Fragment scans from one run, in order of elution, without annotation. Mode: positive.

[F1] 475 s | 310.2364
```text
[123.112,17]
[131.081,18]
[133.096,20]
[135.075,17]
[139.107,15]
[145.095,14]
[147.112,23]
[149.128,25]
[151.070,17]
[153.048,20]
[153.085,14]
[155.102,53]
[161.128,21]
[162.097,14]
[163.106,13]
[165.122,36]
[169.118,68]
[175.002,15]
[179.139,57]
[181.118,25]
[185.889,17]
[191.103,13]
[191.137,15]
[193.117,15]
[195.135,51]
[208.843,13]
[209.114,100]
[212.866,14]
[215.175,13]
[237.875,16]
[247.203,51]
[248.205,16]
[257.189,13]
[268.262,15]
[275.197,32]
[293.210,40]
```

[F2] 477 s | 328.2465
```text
[119.081,7]
[121.097,17]
[131.079,10]
[133.096,7]
[135.112,11]
[145.097,18]
[147.112,35]
[149.091,23]
[149.127,6]
[151.106,9]
[153.087,15]
[153.124,15]
[155.102,10]
[159.111,14]
[163.107,14]
[163.144,7]
[165.123,100]
[167.139,20]
[169.117,9]
[171.112,7]
[172.857,9]
[174.988,11]
[175.109,12]
[176.986,9]
[179.139,20]
[181.118,19]
[182.149,6]
[191.138,9]
[231.211,8]
[235.832,7]
[241.213,7]
[247.203,7]
[249.221,6]
[249.829,6]
[259.205,8]
[277.215,24]
```

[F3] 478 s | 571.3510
```text
[133.080,32]
[170.113,23]
[171.145,25]
[182.149,20]
[194.110,33]
[197.045,20]
[223.061,28]
[225.040,27]
[227.056,100]
[231.135,20]
[248.040,29]
[261.018,23]
[262.027,50]
[268.063,21]
[270.185,24]
[272.054,22]
[272.292,56]
[273.295,43]
[277.214,33]
[278.221,24]
[279.229,26]
[288.194,79]
[289.194,22]
[294.240,26]
[296.255,21]
[304.188,21]
[316.284,22]
[327.201,22]
[338.264,31]
[355.201,39]
[356.184,25]
[364.152,20]
[382.251,25]
[384.140,24]
[387.162,39]
[405.177,29]
```

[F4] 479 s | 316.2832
```text
[109.095,4]
[119.082,2]
[121.096,3]
[123.076,2]
[123.111,8]
[126.086,2]
[133.096,16]
[135.111,7]
[137.091,7]
[138.131,3]
[147.112,12]
[149.128,5]
[151.106,5]
[151.144,6]
[155.101,7]
[155.138,4]
[161.128,20]
[163.143,9]
[169.118,5]
[172.129,3]
[175.143,6]
[179.139,3]
[181.155,3]
[193.154,3]
[201.883,2]
[203.175,2]
[217.191,3]
[219.170,8]
[219.210,4]
[220.174,2]
[238.248,2]
[245.223,11]
[254.282,2]
[255.229,100]
[256.233,24]
[263.235,4]
```

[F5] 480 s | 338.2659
```text
[121.096,32]
[131.079,81]
[135.111,21]
[139.070,21]
[150.095,22]
[151.106,45]
[155.102,26]
[161.091,38]
[161.128,28]
[165.088,22]
[165.123,40]
[173.006,21]
[177.159,28]
[179.139,29]
[182.886,26]
[185.129,21]
[194.158,34]
[200.864,29]
[206.112,38]
[209.870,28]
[219.858,36]
[225.165,22]
[230.865,27]
[240.063,22]
[240.230,93]
[241.216,23]
[243.207,41]
[243.908,21]
[255.833,22]
[259.166,35]
[263.197,28]
[280.261,37]
[292.221,29]
[323.235,25]
[336.250,62]
[338.266,100]
```

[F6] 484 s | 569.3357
```text
[135.075,12]
[148.069,13]
[154.117,13]
[165.123,8]
[170.112,11]
[194.112,10]
[205.118,9]
[224.034,10]
[225.040,11]
[226.139,11]
[227.056,9]
[255.052,8]
[257.190,8]
[259.849,9]
[261.218,13]
[262.026,19]
[269.151,9]
[272.293,13]
[286.179,100]
[287.182,10]
[288.044,10]
[309.155,9]
[318.237,14]
[337.183,14]
[353.189,27]
[365.160,9]
[371.192,10]
[379.233,9]
[385.251,26]
[386.250,9]
[395.235,8]
[413.244,10]
[424.256,9]
[452.255,43]
[453.260,10]
[470.267,12]
```

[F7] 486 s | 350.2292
```text
[113.073,27]
[123.074,30]
[130.106,16]
[137.092,23]
[141.103,24]
[141.984,17]
[149.091,16]
[151.091,23]
[154.118,17]
[161.130,21]
[163.022,18]
[169.997,17]
[172.859,21]
[183.171,21]
[192.096,48]
[200.864,19]
[205.115,27]
[206.113,76]
[207.924,23]
[222.142,21]
[224.119,23]
[227.006,27]
[227.198,54]
[233.188,24]
[234.107,38]
[238.869,17]
[240.076,17]
[248.122,100]
[262.142,19]
[267.166,17]
[272.294,31]
[276.189,19]
[277.261,24]
[304.221,30]
[347.152,20]
[350.230,18]
```

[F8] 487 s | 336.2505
```text
[190.869,2]
[194.111,4]
[252.266,3]
[270.278,2]
[284.293,100]
[285.296,46]
[286.300,7]
[287.302,2]
[295.193,2]
[314.303,5]
[315.307,4]
[332.315,15]
[333.318,10]
[336.251,7]
```

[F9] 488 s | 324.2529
```text
[119.081,16]
[121.097,22]
[131.081,13]
[133.096,10]
[135.111,10]
[137.091,10]
[139.071,14]
[139.107,11]
[143.080,9]
[145.099,6]
[147.076,10]
[147.112,21]
[149.091,22]
[149.127,11]
[151.107,20]
[154.116,10]
[155.100,7]
[156.097,8]
[159.112,7]
[161.128,7]
[163.107,14]
[165.086,7]
[165.122,17]
[167.139,13]
[177.086,8]
[179.139,100]
[184.132,6]
[189.123,8]
[193.154,17]
[195.134,29]
[231.206,16]
[242.798,7]
[247.203,11]
[249.219,8]
[259.202,7]
[277.215,15]
```

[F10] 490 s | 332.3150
```text
[270.276,2]
[284.293,100]
[285.296,18]
[314.303,7]
[332.315,13]
```

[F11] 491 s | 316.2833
```text
[109.096,22]
[119.080,24]
[121.096,67]
[123.112,24]
[131.080,35]
[133.096,67]
[135.112,89]
[137.091,20]
[139.108,20]
[140.981,25]
[147.113,48]
[149.128,45]
[151.107,46]
[153.122,27]
[155.103,50]
[159.110,24]
[161.127,81]
[163.108,26]
[165.121,28]
[168.862,21]
[169.117,32]
[172.130,36]
[175.144,33]
[183.133,26]
[215.861,21]
[219.171,49]
[243.208,53]
[245.224,57]
[246.228,27]
[254.281,81]
[255.230,57]
[256.233,30]
[261.219,85]
[272.292,36]
[298.310,100]
[299.314,30]
```

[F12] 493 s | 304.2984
```text
[172.858,2]
[212.234,100]
[213.237,13]
[304.298,22]
```

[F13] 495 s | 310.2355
```text
[141.123,10]
[155.103,6]
[163.143,6]
[169.118,9]
[170.114,6]
[172.129,7]
[179.139,6]
[220.127,9]
[231.208,10]
[233.188,7]
[233.224,11]
[243.208,14]
[247.203,18]
[249.219,10]
[251.199,6]
[251.235,11]
[259.204,6]
[261.219,47]
[265.215,9]
[275.199,32]
[276.202,8]
[277.214,46]
[278.219,10]
[278.246,16]
[279.230,100]
[280.233,9]
[291.194,8]
[292.225,20]
[293.210,75]
[294.213,12]
[294.240,9]
[295.225,26]
[296.257,28]
[296.293,67]
[308.222,7]
[310.236,9]
```

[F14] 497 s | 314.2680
```text
[119.081,36]
[121.096,33]
[123.075,25]
[123.111,33]
[125.091,36]
[131.081,22]
[133.095,35]
[135.074,47]
[135.111,40]
[147.113,52]
[149.091,47]
[149.128,34]
[155.102,77]
[159.016,100]
[159.112,32]
[161.128,44]
[163.107,52]
[163.144,45]
[165.122,33]
[167.138,24]
[169.118,37]
[173.127,30]
[179.139,26]
[183.134,24]
[187.143,26]
[203.174,23]
[219.171,79]
[231.207,24]
[247.200,26]
[255.230,71]
[256.262,27]
[293.212,43]
[294.213,29]
[296.294,80]
[297.296,36]
[298.308,22]
```

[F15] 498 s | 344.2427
```text
[121.096,19]
[133.060,15]
[133.096,41]
[135.075,26]
[137.127,18]
[141.086,46]
[142.116,23]
[147.076,18]
[147.113,18]
[151.143,16]
[152.103,52]
[153.086,13]
[154.118,12]
[155.103,38]
[163.109,12]
[163.144,16]
[165.125,12]
[167.138,12]
[169.013,11]
[170.113,17]
[172.128,15]
[172.857,12]
[175.145,18]
[187.111,13]
[193.116,14]
[226.870,13]
[227.143,11]
[240.229,100]
[241.159,22]
[241.233,17]
[242.843,12]
[245.223,14]
[255.177,25]
[255.229,34]
[282.277,12]
[283.259,32]
```

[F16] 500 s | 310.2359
```text
[121.096,36]
[131.080,48]
[133.095,19]
[135.075,17]
[135.112,23]
[145.096,20]
[147.112,49]
[149.091,21]
[149.127,17]
[151.108,46]
[153.086,25]
[155.101,16]
[159.015,85]
[159.112,21]
[161.129,18]
[163.106,15]
[164.869,16]
[165.123,14]
[167.103,15]
[169.118,27]
[173.128,24]
[177.124,19]
[179.138,37]
[183.133,16]
[193.118,47]
[195.135,28]
[231.172,15]
[243.208,19]
[247.203,100]
[248.205,14]
[261.218,21]
[275.200,25]
[277.215,26]
[291.194,31]
[293.211,37]
[308.219,21]
```

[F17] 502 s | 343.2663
```text
[119.081,25]
[121.097,17]
[125.093,19]
[129.064,23]
[135.075,18]
[135.112,17]
[139.070,37]
[139.106,17]
[143.080,19]
[147.112,26]
[153.086,20]
[154.121,20]
[155.101,56]
[158.114,20]
[159.112,20]
[161.128,26]
[163.145,27]
[170.113,35]
[173.130,18]
[177.120,18]
[181.099,19]
[184.859,24]
[193.153,20]
[213.159,18]
[233.223,23]
[240.229,100]
[241.159,28]
[244.261,18]
[245.224,23]
[261.220,19]
[269.190,21]
[283.261,30]
[296.294,18]
[307.243,36]
[325.254,26]
[340.357,46]
```

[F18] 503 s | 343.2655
```text
[109.096,12]
[119.082,10]
[121.097,9]
[123.112,11]
[128.103,18]
[131.079,13]
[133.096,14]
[135.111,32]
[138.087,12]
[139.071,22]
[139.105,10]
[141.086,31]
[141.121,8]
[145.095,8]
[147.111,22]
[149.126,9]
[152.102,10]
[155.101,45]
[156.098,29]
[157.097,10]
[165.124,16]
[167.137,9]
[170.113,18]
[172.129,15]
[179.140,14]
[240.230,41]
[241.232,11]
[245.224,14]
[253.161,9]
[255.174,13]
[255.227,9]
[261.217,9]
[269.190,12]
[296.293,100]
[297.298,17]
[340.360,10]
```

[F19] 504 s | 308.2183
```text
[117.062,8]
[121.059,12]
[131.080,11]
[133.096,10]
[135.076,13]
[135.111,16]
[143.079,7]
[145.097,17]
[147.075,10]
[147.111,7]
[149.092,13]
[151.107,8]
[155.102,16]
[159.016,42]
[161.128,14]
[163.108,43]
[165.123,31]
[177.122,10]
[179.104,7]
[179.139,14]
[181.118,46]
[182.120,8]
[183.135,8]
[189.161,7]
[191.138,10]
[193.119,8]
[193.156,10]
[205.120,10]
[229.192,7]
[247.203,100]
[248.208,19]
[275.199,28]
[277.213,9]
[291.195,11]
[293.210,10]
[308.222,22]
```

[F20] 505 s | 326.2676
```text
[119.080,31]
[121.097,36]
[123.075,30]
[125.091,17]
[133.095,29]
[135.075,40]
[135.112,19]
[137.090,25]
[139.070,20]
[147.076,21]
[147.113,26]
[149.126,21]
[151.106,36]
[155.102,27]
[157.095,22]
[159.015,18]
[161.128,36]
[162.829,19]
[163.107,18]
[165.086,29]
[165.125,20]
[175.144,28]
[179.139,100]
[185.128,19]
[190.835,24]
[193.155,30]
[195.134,25]
[208.849,16]
[215.885,17]
[219.209,20]
[231.208,22]
[233.186,29]
[242.796,17]
[247.202,30]
[277.216,33]
[282.277,58]
```

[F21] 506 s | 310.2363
```text
[119.081,15]
[121.096,21]
[125.091,8]
[131.080,12]
[133.096,13]
[135.111,12]
[139.107,11]
[145.096,18]
[147.110,9]
[149.091,16]
[151.107,9]
[155.102,26]
[159.015,25]
[159.112,16]
[161.092,11]
[161.128,9]
[163.107,46]
[165.086,23]
[165.123,43]
[169.116,18]
[173.128,9]
[177.124,14]
[179.102,25]
[179.139,22]
[181.118,40]
[181.155,8]
[183.133,10]
[187.107,9]
[191.139,17]
[193.118,10]
[205.118,8]
[207.171,11]
[247.203,100]
[248.207,23]
[275.198,31]
[293.210,14]
```

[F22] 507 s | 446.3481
```text
[112.071,5]
[118.081,4]
[149.018,3]
[154.081,4]
[159.015,2]
[169.013,4]
[172.094,5]
[190.106,2]
[225.042,2]
[283.261,100]
[284.265,20]
[304.975,3]
[312.027,3]
[324.992,2]
[327.064,9]
[334.160,2]
[336.154,2]
[351.187,2]
[354.219,64]
[355.222,16]
[356.216,21]
[357.221,5]
[363.041,4]
[365.035,2]
[368.315,38]
[369.319,8]
[381.051,2]
[410.327,20]
[411.331,5]
[428.338,5]
```

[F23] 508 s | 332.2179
```text
[119.081,32]
[121.097,56]
[125.092,28]
[127.106,31]
[131.080,31]
[135.112,32]
[139.106,45]
[141.087,42]
[147.112,56]
[149.090,40]
[151.106,32]
[153.085,53]
[153.122,58]
[155.101,42]
[159.017,86]
[161.129,33]
[163.108,36]
[164.868,63]
[165.123,58]
[166.897,28]
[167.138,36]
[169.117,73]
[172.131,34]
[173.129,31]
[179.138,100]
[190.868,28]
[195.135,48]
[197.127,32]
[227.196,45]
[260.834,27]
[267.840,34]
[277.214,60]
[277.840,52]
[284.296,65]
[285.851,33]
[330.338,40]
```

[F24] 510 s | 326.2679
```text
[119.081,64]
[121.096,100]
[123.111,35]
[133.096,74]
[135.111,88]
[137.090,59]
[139.070,65]
[139.106,48]
[147.113,69]
[149.090,50]
[149.128,67]
[151.106,42]
[155.101,43]
[156.097,87]
[159.016,52]
[161.128,81]
[162.828,47]
[163.108,64]
[163.142,59]
[165.087,66]
[165.123,86]
[169.118,48]
[173.129,34]
[179.139,85]
[181.117,42]
[181.154,43]
[183.098,52]
[191.103,43]
[193.155,41]
[195.135,40]
[200.124,65]
[225.838,33]
[231.208,34]
[242.798,45]
[245.224,55]
[247.202,57]
```

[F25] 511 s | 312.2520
```text
[119.080,11]
[121.096,25]
[131.079,12]
[133.095,17]
[135.111,19]
[145.096,10]
[147.112,16]
[149.091,33]
[151.070,15]
[151.108,10]
[155.101,19]
[159.016,23]
[159.112,12]
[161.128,10]
[163.107,27]
[164.868,18]
[165.122,27]
[169.117,26]
[173.128,13]
[175.108,10]
[179.139,25]
[181.118,26]
[183.133,10]
[185.889,16]
[187.143,9]
[191.103,9]
[193.155,17]
[195.136,11]
[227.880,11]
[237.874,12]
[247.203,100]
[248.206,18]
[251.197,14]
[255.229,24]
[261.220,10]
[275.198,26]
```

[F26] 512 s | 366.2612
```text
[110.976,7]
[123.111,12]
[145.097,9]
[149.094,7]
[152.061,10]
[165.120,10]
[176.140,14]
[184.947,9]
[185.891,7]
[194.111,52]
[200.160,7]
[205.137,7]
[210.075,8]
[211.000,8]
[211.966,9]
[212.043,6]
[213.048,6]
[217.051,7]
[222.106,8]
[237.988,7]
[243.206,12]
[264.023,7]
[268.261,15]
[275.240,6]
[280.152,7]
[298.760,9]
[318.238,18]
[320.254,100]
[321.258,13]
[322.260,8]
[324.324,31]
[325.327,12]
[327.043,9]
[351.269,7]
[364.275,7]
[366.261,9]
```

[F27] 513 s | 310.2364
```text
[119.080,2]
[121.097,2]
[131.081,5]
[135.111,2]
[145.096,6]
[147.112,3]
[149.091,22]
[159.016,3]
[159.112,3]
[163.107,5]
[169.118,4]
[179.139,11]
[191.103,3]
[195.134,4]
[229.192,3]
[247.203,100]
[248.206,18]
[275.199,7]
```

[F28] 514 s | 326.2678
```text
[109.096,23]
[121.095,37]
[123.112,56]
[125.090,40]
[131.080,31]
[133.096,53]
[135.112,51]
[137.091,42]
[147.111,60]
[149.091,49]
[149.128,38]
[151.107,53]
[153.122,25]
[155.101,29]
[161.128,100]
[163.143,40]
[165.086,36]
[165.122,42]
[175.106,25]
[175.142,31]
[177.159,28]
[179.139,72]
[189.160,27]
[190.835,27]
[193.152,32]
[195.135,29]
[200.123,33]
[209.827,37]
[215.885,41]
[217.879,25]
[245.225,48]
[247.204,68]
[249.217,24]
[277.212,27]
[280.264,27]
[282.277,73]
```

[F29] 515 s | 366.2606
```text
[121.096,15]
[151.090,8]
[153.987,7]
[154.002,15]
[161.056,8]
[165.158,9]
[167.939,8]
[176.139,14]
[176.969,7]
[194.112,45]
[195.112,17]
[200.983,8]
[202.898,11]
[205.997,7]
[208.060,7]
[222.107,11]
[243.208,8]
[244.157,7]
[246.041,8]
[252.869,9]
[253.997,11]
[257.896,8]
[262.799,7]
[268.262,32]
[280.149,13]
[280.811,9]
[306.173,7]
[306.758,10]
[318.241,12]
[320.227,10]
[320.255,100]
[321.260,20]
[322.306,26]
[324.325,56]
[364.244,10]
[366.258,15]
```

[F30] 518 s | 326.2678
```text
[121.097,67]
[123.075,35]
[123.112,39]
[131.079,29]
[133.096,71]
[135.112,68]
[137.091,50]
[139.106,65]
[145.096,40]
[147.111,68]
[149.092,68]
[149.128,61]
[153.089,30]
[153.123,32]
[154.118,47]
[155.102,85]
[159.016,36]
[162.828,40]
[163.143,67]
[165.123,100]
[175.143,51]
[179.139,84]
[180.141,29]
[181.119,41]
[181.156,44]
[189.159,41]
[190.835,42]
[193.155,43]
[195.133,42]
[215.886,31]
[219.207,45]
[244.794,33]
[245.224,32]
[277.215,30]
[282.276,33]
[284.294,33]
```

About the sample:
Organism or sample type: Aspergillus terreus
Instrument: impact II
This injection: medium: AF6; method: impact II; strain: NIH2624
Study: Aspergillus terreus NIH2624 in different media
Tags: Aspergillus terreus NIH2624, Aspergillus
